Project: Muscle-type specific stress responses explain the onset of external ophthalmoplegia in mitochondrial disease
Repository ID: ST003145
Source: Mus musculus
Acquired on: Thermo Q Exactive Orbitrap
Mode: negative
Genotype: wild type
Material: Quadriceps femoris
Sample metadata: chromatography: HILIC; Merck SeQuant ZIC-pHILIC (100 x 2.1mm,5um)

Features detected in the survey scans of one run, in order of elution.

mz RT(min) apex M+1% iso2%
89.047 5.56 6.1e6 - -
243.062 5.56 6.0e6 16 -
333.094 5.56 1.2e6 - -
225.098 5.58 7.3e5 - -
221.012 5.58 6.3e5 - -
60.021 5.58 3.0e5 - -
199.038 5.62 9.8e5 - -
240.099 5.62 5.9e5 - -
237.125 5.62 4.5e5 - -
187.038 5.62 4.3e5 - -
265.044 5.62 4.3e5 - -
135.066 5.64 4.8e6 13 -
189.058 5.64 2.1e6 - -
89.013 5.64 7.5e5 - -
89.137 5.64 4.2e5 - -
89.016 5.66 1.6e6 - -
89.015 5.66 1.1e6 - -
72.993 5.66 8.1e5 - -
233.084 5.66 5.6e5 - -
58.006 5.66 4.9e5 - -
89.004 5.68 2.9e6 - -
71.014 5.70 2.6e6 - -
188.061 5.72 6.1e5 - -
89.046 5.74 4.8e6 - -
179.056 5.74 3.2e6 - -
89.003 5.76 3.7e6 - -
89.034 5.76 1.4e6 - -
89.115 5.76 9.5e5 - -
88.934 5.76 6.5e5 - -
89.001 5.78 1.8e6 - -
89.037 5.78 5.9e5 - -
187.047 5.78 4.8e5 - -
101.025 5.82 1.7e6 - -
186.046 5.84 4.1e6 - -
87.009 5.84 2.3e6 - -
129.056 5.84 6.4e5 - -
103.041 5.88 2.2e6 - -
122.033 5.88 2.5e5 - -
89.048 5.90 3.4e6 - -
153.555 5.90 5.2e5 - -
243.124 5.90 3.6e5 - -
267.110 5.93 3.9e5 - -
157.013 5.95 9.5e5 - -
119.035 5.97 1.3e6 - -
136.028 5.99 7.1e5 - -
116.036 6.01 4.4e5 - -
135.073 6.01 2.4e5 - -
146.966 6.05 3.0e5 - -
193.072 6.07 1.1e6 - -
121.041 6.07 7.0e5 - -
293.052 6.07 3.1e5 - -
130.087 6.09 4.6e6 - -
59.025 6.09 2.0e6 - -
152.002 6.09 6.8e5 - -
227.202 6.11 3.2e5 - -
114.057 6.13 2.1e5 - -
89.048 6.15 4.3e5 - -
75.009 6.17 3.6e5 - -
103.015 6.19 5.0e6 - -
185.093 6.19 2.6e5 - -
117.020 6.19 2.2e5 - -
154.087 6.21 2.4e5 - -
289.141 6.23 3.2e5 - -
126.905 6.24 4.8e5 - -
103.015 6.26 7.1e6 - -
61.012 6.26 6.8e5 - -
135.971 6.26 3.3e5 - -
322.114 6.26 2.2e5 - -
129.019 6.28 1.4e6 - -
60.968 6.28 3.9e5 - -
56.996 6.28 2.9e5 - -
217.083 6.30 4.1e5 - -
357.089 6.32 2.9e6 - -
178.041 6.32 9.5e5 - -
147.066 6.34 3.9e5 - -
101.061 6.34 3.3e5 - -
103.040 6.36 3.9e6 9 -
358.093 6.40 4.3e5 - -
189.088 6.42 4.1e5 - -
182.049 6.42 3.6e5 - -
155.010 6.44 2.7e5 - -
61.005 6.48 6.6e6 - -
160.098 6.48 1.0e6 - -
201.113 6.50 1.4e6 - -
204.088 6.50 5.4e5 - -
195.045 6.50 3.8e5 - -
61.006 6.52 4.7e6 - -
89.002 6.52 3.2e5 - -
122.066 6.52 1.7e5 - -
59.014 6.53 4.3e6 - -
158.119 6.53 9.2e5 - -
100.054 6.53 6.0e5 - -
202.109 6.55 8.1e5 - -
60.980 6.57 8.0e6 - -
264.109 6.57 8.0e5 - -
169.098 6.57 2.5e5 - -
60.988 6.59 1.7e6 - -
163.061 6.61 1.1e6 - -
71.014 6.67 3.8e5 - -
91.040 6.69 1.1e6 - -
